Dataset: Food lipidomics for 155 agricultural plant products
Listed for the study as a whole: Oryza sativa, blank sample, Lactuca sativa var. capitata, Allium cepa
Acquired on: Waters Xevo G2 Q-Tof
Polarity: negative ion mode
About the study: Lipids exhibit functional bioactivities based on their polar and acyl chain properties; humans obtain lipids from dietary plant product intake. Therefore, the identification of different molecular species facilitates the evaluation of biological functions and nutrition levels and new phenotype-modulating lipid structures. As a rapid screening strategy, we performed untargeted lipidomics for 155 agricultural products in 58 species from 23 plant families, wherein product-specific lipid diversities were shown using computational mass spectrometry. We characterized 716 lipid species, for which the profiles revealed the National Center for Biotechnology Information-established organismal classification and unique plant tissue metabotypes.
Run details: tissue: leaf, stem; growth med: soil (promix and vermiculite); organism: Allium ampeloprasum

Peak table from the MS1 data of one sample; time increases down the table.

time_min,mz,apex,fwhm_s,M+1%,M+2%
1.82,159.976,2.4e2,3,-,-
1.83,759.408,7.5e2,6,-,-
1.83,669.454,3.8e2,2,-,-
1.83,253.001,2.9e2,5,-,-
1.83,257.822,6.3e2,7,-,-
1.85,187.864,2.3e2,1,-,-
1.85,760.413,2.6e2,4,-,-
1.85,257.817,5.1e2,2,-,-
1.85,263.885,4.1e2,3,-,-
1.85,881.399,3.1e2,4,-,-
1.85,206.975,2.9e2,7,-,-
1.86,263.891,5.0e2,3,-,-
1.86,695.472,5.0e2,2,-,-
1.86,199.804,3.8e2,2,-,-
1.87,784.412,5.4e2,2,-,-
1.87,757.401,4.0e2,4,51,-
1.87,160.843,3.4e2,2,-,-
1.87,120.057,2.0e2,1,-,-
1.87,540.335,6.9e2,6,-,-
1.87,695.460,2.5e2,3,-,-
1.87,220.848,2.5e2,2,-,-
1.88,320.715,3.6e2,4,-,-
1.88,869.463,2.3e2,4,-,-
1.88,123.055,2.0e2,2,-,-
1.88,197.811,7.0e2,5,-,-
1.88,865.490,5.0e2,2,-,-
1.88,101.933,3.8e2,2,-,-
1.88,341.051,3.4e2,2,-,-
1.89,540.328,7.1e2,2,-,-
1.89,255.823,5.5e2,1,-,-
1.89,322.718,4.0e2,3,-,-
1.89,137.008,2.7e2,3,-,-
1.89,162.839,2.4e2,3,-,-
1.89,901.491,2.4e2,2,-,-
1.89,222.845,2.4e2,3,-,-
1.89,142.882,2.1e2,6,-,-
1.89,144.883,3.1e2,3,-,-
1.90,299.867,2.5e2,5,-,-
1.90,303.941,1.9e2,3,-,-
1.90,759.400,2.5e2,1,-,-
1.90,136.048,2.2e2,1,-,-
1.90,199.803,5.1e2,1,-,-
1.90,453.280,3.5e2,4,-,-
1.90,721.416,3.5e2,2,-,-
1.90,683.401,2.8e2,5,-,-
1.91,485.283,3.0e2,2,-,-
1.91,723.448,2.6e2,2,-,-
1.91,195.811,5.1e2,7,-,-
1.91,158.978,4.1e2,3,-,-
1.91,801.465,3.5e2,1,-,-
1.92,137.032,4.1e2,1,-,-
1.92,297.875,2.3e2,2,-,-
1.93,566.342,3.4e2,3,-,-
1.93,210.948,3.0e2,2,-,-
1.93,478.294,2.5e2,2,-,-
1.93,223.839,3.6e2,2,-,-
1.93,769.441,3.9e2,2,-,-
1.94,109.040,5.9e2,5,-,-
1.94,160.840,2.4e2,4,-,-
1.94,695.473,4.7e2,2,-,-
1.94,324.714,3.9e2,3,-,-
1.95,263.892,6.8e2,2,-,-
1.95,297.866,4.2e2,2,-,-
1.95,478.300,2.3e2,2,-,-
1.95,721.412,4.8e2,4,-,-
1.95,320.718,3.0e2,2,-,-
1.96,162.841,2.6e2,6,-,-
1.96,144.883,4.0e2,1,-,-
1.96,485.279,3.0e2,1,-,-
1.97,303.941,4.4e2,2,-,-
1.97,255.824,6.0e2,3,-,-
1.97,722.429,2.5e2,3,-,-
1.98,206.975,3.2e2,2,-,-
1.98,651.406,1.9e2,2,-,-
1.98,652.412,4.2e2,2,-,-
1.98,668.425,4.1e2,4,-,-
1.98,261.898,5.7e2,3,-,-
1.98,301.861,2.1e2,2,-,-
1.99,158.975,7.7e2,4,-,-
1.99,650.405,7.0e2,3,-,-
1.99,210.952,3.7e2,2,-,-
2.00,297.873,3.7e2,2,-,-
2.00,259.817,2.3e2,2,-,-
2.01,109.041,7.7e2,2,-,-
2.01,195.805,3.5e2,2,-,-
2.01,566.345,2.8e2,2,-,-
2.01,106.040,2.2e2,1,-,-
2.02,485.282,3.3e2,2,-,-
2.02,714.409,3.1e2,2,-,-
2.03,669.441,3.4e2,2,-,-
2.03,769.436,2.4e2,2,-,-
2.03,669.456,2.8e2,5,-,-
2.03,324.714,2.8e2,3,-,-
2.03,137.008,2.5e2,2,-,-
2.03,705.392,2.3e2,3,-,-
2.04,144.924,2.9e2,2,-,-
2.04,782.444,6.1e2,3,-,-
2.04,725.413,3.9e2,2,-,-
2.05,703.393,3.8e2,3,-,-
2.05,718.433,2.8e2,2,-,-
2.05,915.497,7.8e2,4,60,-
2.05,195.812,5.0e2,6,-,-
2.05,905.461,3.5e2,3,-,-
2.05,895.422,2.2e2,2,-,-
2.05,693.441,2.1e2,4,-,-
2.06,223.841,3.5e2,3,-,-
2.06,656.222,3.0e2,2,-,-
2.06,714.416,3.0e2,1,-,-
2.06,257.819,6.1e2,3,-,-
2.06,199.803,5.3e2,1,-,-
2.06,297.869,4.6e2,4,-,-
2.06,162.838,2.5e2,5,-,-
2.06,933.506,2.0e2,1,-,-
2.07,123.058,2.7e2,3,-,-
2.07,725.433,1.9e2,3,-,-
2.07,320.716,6.5e2,2,-,-
2.08,769.434,4.0e2,1,-,-
2.08,723.439,3.0e2,2,-,-
2.08,798.442,2.3e2,2,-,-
2.08,815.491,3.0e2,1,-,-
2.09,322.717,3.9e2,4,-,-
2.09,691.445,2.3e2,2,-,-
2.09,137.009,2.2e2,8,-,-
2.10,770.433,3.6e2,4,-,-
2.10,783.444,2.6e2,1,-,-
2.10,714.415,4.6e2,1,-,-
2.10,768.445,4.0e2,2,-,-
2.11,721.419,3.4e2,3,-,-
2.11,144.879,2.9e2,7,-,-
2.11,210.947,2.1e2,3,-,-
2.12,851.508,3.4e2,4,-,-
2.12,297.873,2.4e2,2,-,-
2.12,255.823,5.9e2,2,-,-
2.12,322.712,4.5e2,2,-,-
2.13,197.809,7.0e2,11,-,-
2.13,805.517,6.0e2,4,-,-
2.13,769.446,3.5e2,4,-,-
2.13,600.344,6.2e2,6,21,-
2.14,255.819,6.0e2,4,-,-
2.14,803.488,2.6e2,3,-,-
2.15,158.975,6.1e2,7,-,-
2.15,627.369,4.1e2,5,-,-
2.16,678.351,2.8e2,4,-,-
2.17,867.504,2.3e2,4,-,-
2.18,494.296,5.6e2,4,-,-
2.18,671.470,3.4e2,8,-,-
2.19,751.428,3.2e2,4,-,-
2.19,695.458,3.1e2,5,-,-
2.20,739.438,5.7e2,5,-,-
2.20,869.475,4.1e2,3,-,-
2.20,401.090,3.2e2,4,-,-
2.21,322.719,4.1e2,4,-,-
2.21,219.848,7.3e2,3,-,-
2.21,723.433,2.7e2,3,-,-
2.21,106.041,2.6e2,4,-,-
2.22,261.890,6.1e2,2,-,-
2.22,650.409,3.7e2,4,-,-
2.22,320.715,2.4e2,5,-,-
2.22,144.923,2.3e2,3,-,-
2.22,195.815,6.6e2,5,-,-
2.23,142.883,6.7e2,2,-,-
2.23,121.044,2.4e2,2,-,-
2.23,652.380,2.7e2,2,-,-
2.24,785.482,3.0e2,1,-,-
2.24,687.393,2.2e2,3,-,-
2.24,662.336,6.4e2,2,-,-
2.24,669.470,2.9e2,3,-,-
2.24,612.378,2.1e2,2,-,-
2.24,769.428,3.4e2,2,-,-
2.24,144.879,3.4e2,3,-,-
2.24,761.428,3.3e2,2,-,-
2.25,159.978,2.5e2,3,-,-
2.25,158.976,5.1e2,2,-,-
2.25,297.866,2.6e2,2,-,-
2.26,101.931,4.8e2,2,-,-
2.26,261.887,3.9e2,2,-,-
2.26,687.377,2.8e2,3,-,-
2.27,257.819,7.1e2,5,-,-
2.27,197.804,5.6e2,3,-,-
2.27,695.459,3.8e2,2,-,-
2.27,134.036,3.0e2,1,-,-
2.28,322.713,5.4e2,1,-,-
2.28,261.893,4.2e2,6,-,-
2.28,144.884,2.4e2,7,-,-
2.29,259.818,2.6e2,2,-,-
2.29,813.520,2.4e2,3,-,-
2.29,844.499,3.7e2,4,-,-
2.30,812.502,5.9e2,4,-,-
2.30,144.924,3.9e2,1,-,-
2.30,672.475,2.8e2,2,-,-
2.30,669.443,6.6e2,2,-,-
2.30,812.520,4.0e2,3,-,-
2.31,660.420,6.7e2,2,-,-
2.31,199.804,3.1e2,2,-,-
2.31,870.280,2.7e2,2,-,-
2.31,805.405,5.7e2,3,-,-
2.31,695.472,4.8e2,2,-,-
2.31,320.716,3.0e2,2,-,-
2.31,123.055,2.9e2,3,-,-
2.32,867.422,7.3e2,3,-,-
2.33,195.811,7.6e2,7,-,-
2.33,160.838,5.3e2,2,-,-
2.33,691.431,2.3e2,2,-,-
2.34,320.721,5.6e2,2,-,-
2.34,257.816,5.2e2,2,-,-
2.34,182.838,2.0e2,2,-,-
2.35,144.920,2.8e2,3,-,-
2.35,677.422,3.5e2,3,46,-
2.35,115.916,2.5e2,2,-,-
2.35,101.938,2.4e2,4,-,-
2.35,159.979,1.9e2,2,-,-
2.36,261.888,4.3e2,3,-,-
2.36,297.865,2.0e2,2,-,-
2.36,199.805,3.1e2,2,-,-
2.36,120.052,2.1e2,1,-,-
2.36,694.450,1.9e2,2,-,-
2.37,109.042,6.8e2,5,-,-
2.37,322.711,2.4e2,3,-,-
2.37,610.380,6.0e2,2,-,-
2.37,757.436,2.1e2,2,-,-
2.38,106.043,2.6e2,3,-,-
2.38,707.450,2.6e2,2,-,-
2.38,817.400,1.9e2,2,-,-
2.38,1013.567,3.2e2,2,-,-
2.38,164.838,3.2e2,2,-,-
2.38,799.493,5.0e2,4,-,-
2.38,1011.569,4.9e2,2,-,-
2.38,669.446,4.1e2,5,-,-
2.39,870.494,4.9e2,2,-,-
2.40,223.836,4.3e2,1,-,-
2.40,671.464,3.3e2,2,-,-
2.40,800.476,2.3e2,2,-,-
2.40,162.841,4.3e2,2,-,-
2.40,225.798,2.0e2,2,-,-
2.41,851.479,5.3e2,3,-,-
2.41,707.439,3.6e2,3,-,-
2.41,790.449,3.4e2,3,-,-
2.41,255.820,3.1e2,3,-,-
2.41,724.480,2.9e2,3,-,-
2.41,636.392,2.6e2,2,-,-
2.41,670.447,2.6e2,4,-,-
2.42,853.465,7.5e2,3,-,-
2.42,322.712,3.1e2,4,-,-
2.43,800.493,4.9e2,1,-,-
2.43,637.382,4.7e2,2,-,-
2.43,255.824,4.4e2,6,-,-
2.43,707.427,2.6e2,2,-,-
2.43,851.462,3.0e2,2,-,-
2.43,144.878,2.3e2,3,-,-
2.44,257.819,5.1e2,4,-,-
2.44,322.719,4.0e2,2,-,-
2.44,672.456,2.2e2,3,-,-
2.44,199.804,5.0e2,2,-,-
2.44,142.883,2.4e2,1,-,-
2.44,845.474,2.1e2,3,-,-
2.46,1011.555,4.4e2,5,-,-
2.46,759.457,2.9e2,2,-,-
2.47,774.465,2.7e2,2,-,-
2.47,691.439,2.4e2,2,-,-
2.47,123.058,2.0e2,5,-,-
2.47,788.505,6.1e2,4,-,-
2.47,320.716,3.4e2,4,-,-
2.47,734.408,2.8e2,2,-,-
2.47,257.815,2.6e2,2,-,-
2.47,1012.552,2.5e2,3,-,-
2.47,789.520,2.4e2,3,-,-
2.48,762.246,2.1e2,2,-,-
2.48,821.504,2.4e2,4,-,-
2.49,255.823,5.7e2,5,-,-
2.49,322.717,3.6e2,3,-,-
2.49,101.933,3.4e2,2,-,-
2.49,805.497,3.2e2,2,-,-
2.49,838.350,2.6e2,2,-,-
2.50,195.813,7.1e2,2,-,-
2.50,691.449,4.8e2,2,-,-
2.50,605.382,1.9e2,5,-,-
2.50,844.416,5.0e2,3,-,-
2.50,671.463,5.0e2,3,-,-
2.50,693.455,4.2e2,2,-,-
2.51,768.436,3.3e2,3,-,-
2.52,773.450,4.0e2,4,-,-
2.52,845.425,3.5e2,2,-,-
2.52,775.481,7.0e2,2,23,-
2.52,320.719,3.3e2,5,-,-
2.52,261.893,3.0e2,3,-,-
2.52,760.268,2.8e2,4,-,-
2.53,905.515,2.0e2,3,-,-
2.53,722.457,7.4e2,2,-,-
2.53,852.532,3.7e2,2,-,-
2.53,101.934,3.2e2,1,-,-
2.53,123.053,2.3e2,2,-,-
2.53,671.475,4.8e2,2,-,-
2.53,788.498,3.3e2,2,-,-
2.53,774.465,3.2e2,2,-,-
2.54,647.411,3.9e2,2,-,-
2.54,144.881,3.6e2,3,-,-
2.54,732.374,1.9e2,2,-,-
2.55,791.469,2.3e2,2,-,-
2.55,806.513,2.0e2,2,-,-
2.55,694.466,7.0e2,2,-,-
2.55,691.440,4.9e2,3,-,-
2.55,780.330,3.0e2,3,-,-
2.55,756.459,2.0e2,2,-,-
2.56,734.340,2.9e2,2,-,-
2.56,703.391,1.9e2,2,-,-
2.56,773.466,4.2e2,3,-,-
2.57,695.479,4.7e2,2,-,-
2.57,853.487,4.2e2,2,-,-
2.57,776.496,3.1e2,3,-,-
2.57,195.810,7.6e2,2,-,-
2.57,109.041,7.1e2,1,-,-
2.57,846.484,4.2e2,1,-,-
2.57,723.457,3.4e2,4,-,-
2.57,762.260,1.9e2,3,-,-
2.58,741.421,2.7e2,3,-,-
2.58,903.477,4.2e2,3,-,-
2.58,101.937,2.4e2,2,-,-
2.58,862.489,2.1e2,2,-,-
2.58,805.511,6.4e2,5,-,-
2.58,868.500,6.4e2,3,-,-
2.58,636.422,5.4e2,5,-,-
2.58,160.841,4.1e2,3,-,-
2.58,322.719,3.6e2,1,-,-
2.58,133.039,2.1e2,3,-,-
2.58,142.883,2.0e2,2,-,-
2.58,137.008,2.0e2,3,-,-
2.59,844.481,3.4e2,5,-,-
2.59,965.488,3.3e2,6,-,-
2.59,874.545,2.4e2,2,-,-
2.59,157.930,2.2e2,2,-,-
2.59,925.476,1.9e2,2,-,-
2.59,671.470,6.5e2,3,-,-
2.59,842.496,3.9e2,3,-,-
2.60,869.519,4.5e2,3,-,-
2.60,199.807,4.4e2,4,-,-
2.60,867.503,3.9e2,5,-,-
2.60,850.504,7.1e2,3,-,-
2.60,740.416,7.0e2,3,-,-
2.60,695.474,5.8e2,1,-,-
2.60,839.469,3.4e2,1,-,-
2.60,142.879,2.7e2,1,-,-
2.61,320.713,2.5e2,5,-,-
2.61,966.499,2.2e2,2,-,-
2.61,904.481,2.0e2,3,-,-
2.61,101.933,4.1e2,1,-,-
2.61,849.497,6.1e2,3,-,-
2.61,159.976,3.4e2,2,-,-
2.61,162.840,2.3e2,4,-,-
2.62,853.521,7.5e2,4,-,-
2.62,771.442,3.7e2,2,-,-
2.62,636.410,2.6e2,2,-,-
2.62,697.476,2.3e2,1,-,-
2.62,734.462,4.6e2,2,-,-
2.62,144.882,2.4e2,4,-,-
2.63,696.483,2.5e2,3,-,-
2.63,263.889,1.9e2,3,-,-
2.63,109.038,6.4e2,4,-,-
2.63,261.894,3.4e2,2,-,-
2.63,225.798,2.2e2,2,-,-
2.63,866.508,2.1e2,1,-,-
2.63,805.498,6.4e2,3,-,-
2.63,882.453,5.1e2,2,39,-
2.63,299.867,2.8e2,2,-,-
2.63,322.710,2.5e2,2,-,-
2.64,773.463,5.9e2,5,65,-
2.64,695.462,5.1e2,3,-,-
2.64,786.473,4.8e2,2,-,-
2.65,223.838,4.5e2,2,-,-
2.65,673.488,3.7e2,2,-,-
2.65,793.448,2.7e2,2,-,-
2.65,803.482,2.2e2,3,-,-
2.65,106.040,2.1e2,2,-,-
2.66,694.464,4.8e2,1,-,-
2.66,966.524,3.0e2,2,-,-
2.66,660.435,2.6e2,2,-,-
2.66,807.506,2.2e2,3,-,-
2.66,646.420,4.1e2,3,-,-
2.66,137.008,2.4e2,2,-,-
2.67,868.503,5.7e2,1,44,-
2.67,144.881,3.4e2,2,-,-
2.67,634.404,4.3e2,2,-,-
2.67,872.533,3.2e2,2,-,-
2.67,320.720,2.7e2,5,-,-
2.67,259.820,2.0e2,2,-,-
2.68,279.231,6.1e2,3,-,-
2.68,671.466,5.8e2,3,-,-
2.68,1004.540,7.1e2,1,-,-
2.68,255.823,5.4e2,4,-,-
2.68,144.874,3.1e2,2,-,-
2.69,843.475,2.9e2,2,-,-
2.69,199.811,2.5e2,3,-,-
2.69,1003.529,3.4e2,2,-,-
2.69,854.513,2.2e2,2,-,-
2.69,645.417,6.2e2,7,-,-
2.69,162.841,2.0e2,5,-,-
2.70,987.547,6.2e2,2,-,-
2.70,1014.563,5.0e2,2,-,-
2.70,636.396,3.8e2,2,-,-
2.70,261.888,3.3e2,2,-,-
2.70,803.490,2.9e2,1,-,-
